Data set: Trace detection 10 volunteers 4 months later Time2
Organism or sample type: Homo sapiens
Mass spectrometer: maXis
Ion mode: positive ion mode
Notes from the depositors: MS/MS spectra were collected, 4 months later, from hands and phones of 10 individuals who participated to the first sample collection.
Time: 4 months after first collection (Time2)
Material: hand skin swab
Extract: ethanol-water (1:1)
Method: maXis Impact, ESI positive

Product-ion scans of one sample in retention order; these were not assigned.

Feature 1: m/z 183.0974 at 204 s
m/z 105.075 intensiteit 102
m/z 141.061 intensiteit 88
m/z 141.959 intensiteit 95
m/z 150.065 intensiteit 140
m/z 156.136 intensiteit 194
m/z 160.058 intensiteit 167
m/z 161.968 intensiteit 149
m/z 165.093 intensiteit 102
m/z 168.099 intensiteit 92
m/z 183.099 intensiteit 999

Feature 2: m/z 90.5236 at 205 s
m/z 79.018 intensiteit 336
m/z 88.021 intensiteit 999

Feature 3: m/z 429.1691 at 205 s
m/z 139.060 intensiteit 51
m/z 213.072 intensiteit 81
m/z 214.119 intensiteit 52
m/z 239.092 intensiteit 130
m/z 272.192 intensiteit 55
m/z 301.097 intensiteit 72
m/z 325.677 intensiteit 52
m/z 427.190 intensiteit 95
m/z 427.202 intensiteit 52
m/z 429.175 intensiteit 999

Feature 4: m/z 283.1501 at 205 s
m/z 95.048 intensiteit 131
m/z 123.050 intensiteit 131
m/z 129.090 intensiteit 137
m/z 141.055 intensiteit 133
m/z 149.128 intensiteit 126
m/z 189.080 intensiteit 164
m/z 214.081 intensiteit 160
m/z 219.140 intensiteit 135
m/z 271.119 intensiteit 137
m/z 283.151 intensiteit 999

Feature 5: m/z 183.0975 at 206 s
m/z 128.047 intensiteit 163
m/z 137.057 intensiteit 106
m/z 140.040 intensiteit 108
m/z 141.960 intensiteit 209
m/z 152.068 intensiteit 106
m/z 156.144 intensiteit 175
m/z 159.966 intensiteit 222
m/z 160.051 intensiteit 219
m/z 169.064 intensiteit 114
m/z 183.099 intensiteit 999

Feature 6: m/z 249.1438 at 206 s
m/z 166.868 intensiteit 774
m/z 169.988 intensiteit 861
m/z 178.061 intensiteit 861
m/z 186.079 intensiteit 774
m/z 209.024 intensiteit 787
m/z 209.082 intensiteit 999
m/z 216.106 intensiteit 812
m/z 230.119 intensiteit 899
m/z 238.118 intensiteit 737
m/z 239.133 intensiteit 861

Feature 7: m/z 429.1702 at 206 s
m/z 133.086 intensiteit 124
m/z 185.131 intensiteit 93
m/z 239.085 intensiteit 113
m/z 259.043 intensiteit 96
m/z 349.169 intensiteit 93
m/z 383.178 intensiteit 156
m/z 408.162 intensiteit 105
m/z 422.699 intensiteit 98
m/z 427.223 intensiteit 113
m/z 429.173 intensiteit 999

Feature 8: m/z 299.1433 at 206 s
m/z 76.035 intensiteit 150
m/z 99.064 intensiteit 188
m/z 150.060 intensiteit 160
m/z 165.818 intensiteit 157
m/z 212.091 intensiteit 174
m/z 257.253 intensiteit 153
m/z 277.696 intensiteit 169
m/z 278.044 intensiteit 155
m/z 280.189 intensiteit 184
m/z 299.147 intensiteit 999

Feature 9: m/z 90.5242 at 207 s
m/z 78.873 intensiteit 296
m/z 79.016 intensiteit 999
m/z 88.001 intensiteit 258
m/z 88.022 intensiteit 766
m/z 88.085 intensiteit 96

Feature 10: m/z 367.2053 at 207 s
m/z 111.073 intensiteit 103
m/z 156.073 intensiteit 101
m/z 183.098 intensiteit 118
m/z 189.044 intensiteit 123
m/z 251.124 intensiteit 171
m/z 347.209 intensiteit 103
m/z 349.192 intensiteit 225
m/z 365.190 intensiteit 515
m/z 365.690 intensiteit 103
m/z 367.207 intensiteit 999

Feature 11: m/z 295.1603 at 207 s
m/z 167.150 intensiteit 354
m/z 193.122 intensiteit 308
m/z 223.105 intensiteit 251
m/z 239.056 intensiteit 251
m/z 277.157 intensiteit 516
m/z 278.156 intensiteit 360
m/z 279.139 intensiteit 258
m/z 286.137 intensiteit 265
m/z 293.170 intensiteit 331
m/z 295.157 intensiteit 999

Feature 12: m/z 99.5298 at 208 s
m/z 88.020 intensiteit 900
m/z 88.481 intensiteit 379
m/z 89.405 intensiteit 337
m/z 96.513 intensiteit 999
m/z 97.026 intensiteit 913
m/z 97.509 intensiteit 815
m/z 99.528 intensiteit 913

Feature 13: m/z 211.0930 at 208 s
m/z 125.984 intensiteit 565
m/z 133.061 intensiteit 249
m/z 135.115 intensiteit 261
m/z 149.059 intensiteit 999
m/z 149.091 intensiteit 249
m/z 167.068 intensiteit 237
m/z 191.075 intensiteit 253
m/z 200.075 intensiteit 253
m/z 201.095 intensiteit 237
m/z 211.091 intensiteit 825

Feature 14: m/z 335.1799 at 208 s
m/z 138.065 intensiteit 210
m/z 167.069 intensiteit 342
m/z 168.079 intensiteit 186
m/z 187.041 intensiteit 165
m/z 196.048 intensiteit 160
m/z 211.106 intensiteit 260
m/z 223.105 intensiteit 179
m/z 229.162 intensiteit 172
m/z 312.119 intensiteit 198
m/z 335.181 intensiteit 999

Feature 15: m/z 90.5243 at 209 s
m/z 79.016 intensiteit 999
m/z 81.516 intensiteit 280
m/z 81.575 intensiteit 89
m/z 82.023 intensiteit 172
m/z 82.536 intensiteit 204
m/z 88.023 intensiteit 834
m/z 88.440 intensiteit 172
m/z 90.527 intensiteit 407

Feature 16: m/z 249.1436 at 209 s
m/z 90.976 intensiteit 157
m/z 113.024 intensiteit 139
m/z 177.082 intensiteit 215
m/z 185.084 intensiteit 139
m/z 209.079 intensiteit 171
m/z 217.073 intensiteit 141
m/z 227.092 intensiteit 189
m/z 228.112 intensiteit 175
m/z 231.087 intensiteit 173
m/z 249.146 intensiteit 999

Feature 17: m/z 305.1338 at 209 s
m/z 129.056 intensiteit 121
m/z 137.062 intensiteit 175
m/z 162.057 intensiteit 112
m/z 183.085 intensiteit 115
m/z 207.069 intensiteit 115
m/z 208.050 intensiteit 126
m/z 229.160 intensiteit 114
m/z 245.119 intensiteit 114
m/z 253.129 intensiteit 132
m/z 305.136 intensiteit 999

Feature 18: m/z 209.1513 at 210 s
m/z 101.061 intensiteit 449
m/z 119.086 intensiteit 426
m/z 123.121 intensiteit 402
m/z 127.072 intensiteit 775
m/z 143.119 intensiteit 408
m/z 149.057 intensiteit 999
m/z 151.106 intensiteit 609
m/z 153.090 intensiteit 556
m/z 191.143 intensiteit 757
m/z 193.110 intensiteit 426

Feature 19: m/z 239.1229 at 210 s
m/z 120.046 intensiteit 285
m/z 185.100 intensiteit 377
m/z 186.062 intensiteit 300
m/z 187.062 intensiteit 432
m/z 193.085 intensiteit 746
m/z 198.070 intensiteit 282
m/z 204.068 intensiteit 329
m/z 216.971 intensiteit 271
m/z 222.151 intensiteit 296
m/z 239.126 intensiteit 999

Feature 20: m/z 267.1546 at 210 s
m/z 98.984 intensiteit 267
m/z 107.059 intensiteit 187
m/z 123.084 intensiteit 182
m/z 165.073 intensiteit 165
m/z 196.089 intensiteit 165
m/z 207.052 intensiteit 179
m/z 208.081 intensiteit 179
m/z 237.087 intensiteit 201
m/z 258.729 intensiteit 231
m/z 267.156 intensiteit 999

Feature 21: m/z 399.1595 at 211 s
m/z 93.070 intensiteit 182
m/z 107.084 intensiteit 182
m/z 123.085 intensiteit 204
m/z 125.087 intensiteit 177
m/z 185.097 intensiteit 177
m/z 209.073 intensiteit 177
m/z 232.113 intensiteit 182
m/z 243.163 intensiteit 182
m/z 260.124 intensiteit 241
m/z 399.165 intensiteit 999

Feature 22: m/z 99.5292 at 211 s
m/z 82.012 intensiteit 816
m/z 87.005 intensiteit 999
m/z 92.042 intensiteit 676

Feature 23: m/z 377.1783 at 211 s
m/z 111.083 intensiteit 921
m/z 144.080 intensiteit 556
m/z 185.080 intensiteit 689
m/z 213.113 intensiteit 999
m/z 231.118 intensiteit 612
m/z 296.178 intensiteit 633
m/z 314.264 intensiteit 563
m/z 336.227 intensiteit 584
m/z 358.095 intensiteit 584
m/z 359.169 intensiteit 584

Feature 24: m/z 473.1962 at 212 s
m/z 133.085 intensiteit 220
m/z 182.091 intensiteit 168
m/z 219.072 intensiteit 197
m/z 238.146 intensiteit 206
m/z 261.088 intensiteit 168
m/z 396.196 intensiteit 178
m/z 409.168 intensiteit 197
m/z 469.257 intensiteit 194
m/z 471.236 intensiteit 213
m/z 473.201 intensiteit 999

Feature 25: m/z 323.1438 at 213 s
m/z 133.087 intensiteit 40
m/z 151.076 intensiteit 46
m/z 232.098 intensiteit 45
m/z 245.150 intensiteit 41
m/z 272.084 intensiteit 66
m/z 304.185 intensiteit 44
m/z 307.869 intensiteit 43
m/z 316.211 intensiteit 41
m/z 321.172 intensiteit 140
m/z 323.147 intensiteit 999

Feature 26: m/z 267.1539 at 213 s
m/z 121.097 intensiteit 121
m/z 128.956 intensiteit 116
m/z 186.060 intensiteit 123
m/z 193.066 intensiteit 123
m/z 225.066 intensiteit 118
m/z 226.106 intensiteit 162
m/z 244.064 intensiteit 146
m/z 248.157 intensiteit 127
m/z 249.145 intensiteit 114
m/z 267.155 intensiteit 999

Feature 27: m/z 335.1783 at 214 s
m/z 138.064 intensiteit 116
m/z 160.067 intensiteit 123
m/z 167.066 intensiteit 111
m/z 212.036 intensiteit 114
m/z 257.106 intensiteit 164
m/z 274.189 intensiteit 128
m/z 301.138 intensiteit 104
m/z 315.161 intensiteit 119
m/z 317.167 intensiteit 171
m/z 335.183 intensiteit 999

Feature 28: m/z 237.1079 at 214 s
m/z 139.015 intensiteit 50
m/z 152.113 intensiteit 53
m/z 158.056 intensiteit 49
m/z 170.063 intensiteit 52
m/z 189.094 intensiteit 69
m/z 201.107 intensiteit 57
m/z 212.039 intensiteit 53
m/z 215.069 intensiteit 53
m/z 216.086 intensiteit 53
m/z 237.109 intensiteit 999

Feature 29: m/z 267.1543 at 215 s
m/z 135.098 intensiteit 153
m/z 142.042 intensiteit 135
m/z 149.099 intensiteit 147
m/z 158.960 intensiteit 119
m/z 176.082 intensiteit 157
m/z 233.041 intensiteit 121
m/z 247.080 intensiteit 137
m/z 249.148 intensiteit 215
m/z 257.173 intensiteit 143
m/z 267.155 intensiteit 999

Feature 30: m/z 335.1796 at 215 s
m/z 131.094 intensiteit 152
m/z 151.108 intensiteit 140
m/z 204.081 intensiteit 144
m/z 259.082 intensiteit 202
m/z 302.075 intensiteit 148
m/z 319.185 intensiteit 190
m/z 324.098 intensiteit 150
m/z 326.176 intensiteit 150
m/z 333.164 intensiteit 192
m/z 335.181 intensiteit 999

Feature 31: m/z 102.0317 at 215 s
m/z 79.017 intensiteit 615
m/z 79.040 intensiteit 61
m/z 82.018 intensiteit 79
m/z 88.022 intensiteit 999
m/z 90.048 intensiteit 103
m/z 91.028 intensiteit 114
m/z 97.028 intensiteit 294
m/z 99.022 intensiteit 95
m/z 100.031 intensiteit 101
m/z 102.029 intensiteit 101

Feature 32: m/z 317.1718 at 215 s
m/z 107.047 intensiteit 999
m/z 133.146 intensiteit 319
m/z 147.083 intensiteit 436
m/z 162.112 intensiteit 301
m/z 185.049 intensiteit 331
m/z 198.059 intensiteit 327
m/z 281.156 intensiteit 353
m/z 282.205 intensiteit 480
m/z 315.183 intensiteit 362
m/z 317.176 intensiteit 371

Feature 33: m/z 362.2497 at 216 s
m/z 147.113 intensiteit 440
m/z 153.086 intensiteit 504
m/z 233.193 intensiteit 425
m/z 240.163 intensiteit 475
m/z 251.205 intensiteit 994
m/z 252.201 intensiteit 519
m/z 308.221 intensiteit 460
m/z 326.232 intensiteit 999
m/z 344.242 intensiteit 624
m/z 360.188 intensiteit 425

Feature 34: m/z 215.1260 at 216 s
m/z 83.052 intensiteit 187
m/z 95.085 intensiteit 310
m/z 109.101 intensiteit 407
m/z 123.081 intensiteit 281
m/z 132.019 intensiteit 196
m/z 151.075 intensiteit 187
m/z 155.105 intensiteit 999
m/z 173.112 intensiteit 245
m/z 185.092 intensiteit 175
m/z 197.116 intensiteit 582

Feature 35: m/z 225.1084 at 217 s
m/z 97.032 intensiteit 87
m/z 119.045 intensiteit 87
m/z 133.098 intensiteit 145
m/z 142.059 intensiteit 137
m/z 167.037 intensiteit 98
m/z 175.120 intensiteit 78
m/z 185.060 intensiteit 82
m/z 207.161 intensiteit 95
m/z 218.163 intensiteit 80
m/z 225.109 intensiteit 999

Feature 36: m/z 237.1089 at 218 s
m/z 135.041 intensiteit 189
m/z 161.090 intensiteit 160
m/z 191.102 intensiteit 163
m/z 192.100 intensiteit 160
m/z 195.096 intensiteit 726
m/z 207.129 intensiteit 165
m/z 211.084 intensiteit 192
m/z 213.116 intensiteit 160
m/z 219.108 intensiteit 168
m/z 237.109 intensiteit 999

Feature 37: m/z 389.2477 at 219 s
m/z 125.063 intensiteit 53
m/z 133.088 intensiteit 50
m/z 149.027 intensiteit 70
m/z 183.069 intensiteit 52
m/z 217.100 intensiteit 54
m/z 233.114 intensiteit 61
m/z 277.090 intensiteit 71
m/z 360.143 intensiteit 53
m/z 387.198 intensiteit 179
m/z 389.251 intensiteit 999

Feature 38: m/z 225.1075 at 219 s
m/z 97.969 intensiteit 338
m/z 125.101 intensiteit 363
m/z 136.060 intensiteit 363
m/z 172.109 intensiteit 318
m/z 192.072 intensiteit 308
m/z 205.081 intensiteit 348
m/z 205.158 intensiteit 298
m/z 213.072 intensiteit 348
m/z 214.103 intensiteit 298
m/z 225.111 intensiteit 999

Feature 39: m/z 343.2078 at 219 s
m/z 99.054 intensiteit 703
m/z 137.097 intensiteit 925
m/z 163.049 intensiteit 611
m/z 163.079 intensiteit 906
m/z 169.120 intensiteit 684
m/z 173.094 intensiteit 860
m/z 173.119 intensiteit 999
m/z 175.172 intensiteit 740
m/z 261.155 intensiteit 657
m/z 263.137 intensiteit 620

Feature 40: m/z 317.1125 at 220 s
m/z 107.048 intensiteit 352
m/z 133.067 intensiteit 167
m/z 149.063 intensiteit 138
m/z 185.038 intensiteit 210
m/z 189.126 intensiteit 122
m/z 221.047 intensiteit 133
m/z 231.018 intensiteit 216
m/z 260.099 intensiteit 218
m/z 300.217 intensiteit 115
m/z 317.116 intensiteit 999

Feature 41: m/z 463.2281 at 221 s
m/z 107.048 intensiteit 999
m/z 108.053 intensiteit 495
m/z 173.058 intensiteit 454
m/z 173.095 intensiteit 558
m/z 197.047 intensiteit 572
m/z 283.168 intensiteit 882
m/z 307.170 intensiteit 954
m/z 349.179 intensiteit 522
m/z 391.190 intensiteit 612
m/z 463.222 intensiteit 585

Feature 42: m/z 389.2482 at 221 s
m/z 191.067 intensiteit 145
m/z 228.146 intensiteit 162
m/z 248.082 intensiteit 153
m/z 276.133 intensiteit 149
m/z 365.656 intensiteit 145
m/z 371.180 intensiteit 178
m/z 371.209 intensiteit 209
m/z 387.189 intensiteit 147
m/z 387.239 intensiteit 178
m/z 389.250 intensiteit 999

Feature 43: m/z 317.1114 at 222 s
m/z 107.046 intensiteit 696
m/z 108.091 intensiteit 797
m/z 120.101 intensiteit 999
m/z 125.093 intensiteit 853
m/z 161.095 intensiteit 763
m/z 232.073 intensiteit 786
m/z 246.070 intensiteit 685
m/z 247.094 intensiteit 774
m/z 291.037 intensiteit 887
m/z 315.122 intensiteit 741

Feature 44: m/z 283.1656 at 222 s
m/z 107.049 intensiteit 999
m/z 128.081 intensiteit 389
m/z 157.159 intensiteit 377
m/z 195.143 intensiteit 407
m/z 229.075 intensiteit 395
m/z 242.087 intensiteit 383
m/z 263.150 intensiteit 377
m/z 266.131 intensiteit 383
m/z 281.146 intensiteit 383
m/z 283.168 intensiteit 461

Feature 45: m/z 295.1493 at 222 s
m/z 189.069 intensiteit 314
m/z 193.166 intensiteit 318
m/z 237.103 intensiteit 452
m/z 241.113 intensiteit 282
m/z 273.043 intensiteit 296
m/z 277.100 intensiteit 336
m/z 278.187 intensiteit 291
m/z 285.108 intensiteit 314
m/z 293.133 intensiteit 331
m/z 295.150 intensiteit 999

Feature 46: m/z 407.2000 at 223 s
m/z 137.062 intensiteit 101
m/z 152.054 intensiteit 118
m/z 166.090 intensiteit 201
m/z 213.114 intensiteit 160
m/z 218.095 intensiteit 97
m/z 224.113 intensiteit 100
m/z 251.124 intensiteit 448
m/z 332.080 intensiteit 100
m/z 405.197 intensiteit 145
m/z 407.202 intensiteit 999

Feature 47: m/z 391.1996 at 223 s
m/z 124.085 intensiteit 149
m/z 173.080 intensiteit 999
m/z 227.128 intensiteit 186
m/z 245.143 intensiteit 321
m/z 286.211 intensiteit 137
m/z 354.262 intensiteit 147
m/z 359.026 intensiteit 149
m/z 375.194 intensiteit 203
m/z 389.188 intensiteit 260
m/z 389.251 intensiteit 341

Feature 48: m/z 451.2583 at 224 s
m/z 89.060 intensiteit 157
m/z 133.087 intensiteit 155
m/z 181.087 intensiteit 157
m/z 245.144 intensiteit 216
m/z 272.129 intensiteit 157
m/z 327.169 intensiteit 198
m/z 408.174 intensiteit 152
m/z 432.254 intensiteit 164
m/z 449.253 intensiteit 603
m/z 451.264 intensiteit 999

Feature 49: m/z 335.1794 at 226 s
m/z 107.047 intensiteit 106
m/z 162.024 intensiteit 90
m/z 167.067 intensiteit 156
m/z 171.124 intensiteit 120
m/z 194.052 intensiteit 112
m/z 202.076 intensiteit 103
m/z 203.005 intensiteit 99
m/z 309.172 intensiteit 114
m/z 327.176 intensiteit 96
m/z 335.183 intensiteit 999

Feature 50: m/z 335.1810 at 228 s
m/z 105.065 intensiteit 62
m/z 127.078 intensiteit 61
m/z 141.111 intensiteit 64
m/z 234.063 intensiteit 62
m/z 288.117 intensiteit 62
m/z 315.122 intensiteit 64
m/z 317.210 intensiteit 64
m/z 322.188 intensiteit 75
m/z 333.204 intensiteit 62
m/z 335.182 intensiteit 999

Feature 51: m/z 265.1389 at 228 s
m/z 97.103 intensiteit 830
m/z 99.044 intensiteit 788
m/z 149.026 intensiteit 985
m/z 161.078 intensiteit 788
m/z 173.132 intensiteit 830
m/z 184.089 intensiteit 942
m/z 233.075 intensiteit 957
m/z 235.219 intensiteit 788
m/z 243.160 intensiteit 886
m/z 247.189 intensiteit 999

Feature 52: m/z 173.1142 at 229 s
m/z 93.070 intensiteit 49
m/z 95.085 intensiteit 231
m/z 109.101 intensiteit 164
m/z 119.085 intensiteit 126
m/z 127.112 intensiteit 116
m/z 133.940 intensiteit 55
m/z 137.094 intensiteit 158
m/z 155.105 intensiteit 999
m/z 156.107 intensiteit 112
m/z 173.116 intensiteit 61

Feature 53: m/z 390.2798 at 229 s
m/z 111.046 intensiteit 587
m/z 129.056 intensiteit 297
m/z 173.080 intensiteit 370
m/z 201.107 intensiteit 229
m/z 217.080 intensiteit 562
m/z 235.095 intensiteit 197
m/z 354.257 intensiteit 318
m/z 373.186 intensiteit 999
m/z 374.188 intensiteit 190
m/z 387.874 intensiteit 192

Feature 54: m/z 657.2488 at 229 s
m/z 167.076 intensiteit 709
m/z 180.088 intensiteit 709
m/z 181.049 intensiteit 999
m/z 182.056 intensiteit 974
m/z 199.104 intensiteit 658
m/z 297.116 intensiteit 623
m/z 411.139 intensiteit 615
m/z 531.854 intensiteit 658
m/z 654.371 intensiteit 649
m/z 655.731 intensiteit 615

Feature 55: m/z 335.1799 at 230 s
m/z 125.098 intensiteit 57
m/z 156.058 intensiteit 45
m/z 175.091 intensiteit 41
m/z 207.132 intensiteit 41
m/z 232.119 intensiteit 48
m/z 249.076 intensiteit 47
m/z 259.114 intensiteit 44
m/z 316.183 intensiteit 41
m/z 333.205 intensiteit 46
m/z 335.183 intensiteit 999

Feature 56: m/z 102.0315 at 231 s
m/z 79.016 intensiteit 999
m/z 84.957 intensiteit 123
m/z 88.024 intensiteit 959
m/z 90.976 intensiteit 154
m/z 90.989 intensiteit 151
m/z 91.024 intensiteit 179
m/z 92.027 intensiteit 136
m/z 97.029 intensiteit 199

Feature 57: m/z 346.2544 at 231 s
m/z 109.099 intensiteit 274
m/z 123.114 intensiteit 207
m/z 223.102 intensiteit 215
m/z 228.157 intensiteit 218
m/z 238.914 intensiteit 221
m/z 298.103 intensiteit 218
m/z 310.239 intensiteit 999
m/z 311.237 intensiteit 375
m/z 328.247 intensiteit 683
m/z 346.258 intensiteit 280

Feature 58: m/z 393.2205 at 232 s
m/z 126.100 intensiteit 243
m/z 166.092 intensiteit 250
m/z 261.068 intensiteit 250
m/z 263.144 intensiteit 236
m/z 265.074 intensiteit 240
m/z 360.238 intensiteit 280
m/z 373.192 intensiteit 298
m/z 375.209 intensiteit 301
m/z 391.218 intensiteit 459
m/z 393.224 intensiteit 999

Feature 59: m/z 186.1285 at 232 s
m/z 75.025 intensiteit 328
m/z 126.973 intensiteit 444
m/z 153.094 intensiteit 294
m/z 161.971 intensiteit 322
m/z 162.945 intensiteit 333
m/z 163.116 intensiteit 999
m/z 163.963 intensiteit 311
m/z 164.115 intensiteit 300
m/z 166.940 intensiteit 339
m/z 186.129 intensiteit 621

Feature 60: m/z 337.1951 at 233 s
m/z 121.084 intensiteit 81
m/z 167.102 intensiteit 80
m/z 169.117 intensiteit 72
m/z 227.100 intensiteit 83
m/z 282.084 intensiteit 78
m/z 290.169 intensiteit 80
m/z 293.172 intensiteit 126
m/z 303.203 intensiteit 72
m/z 335.185 intensiteit 152
m/z 337.197 intensiteit 999
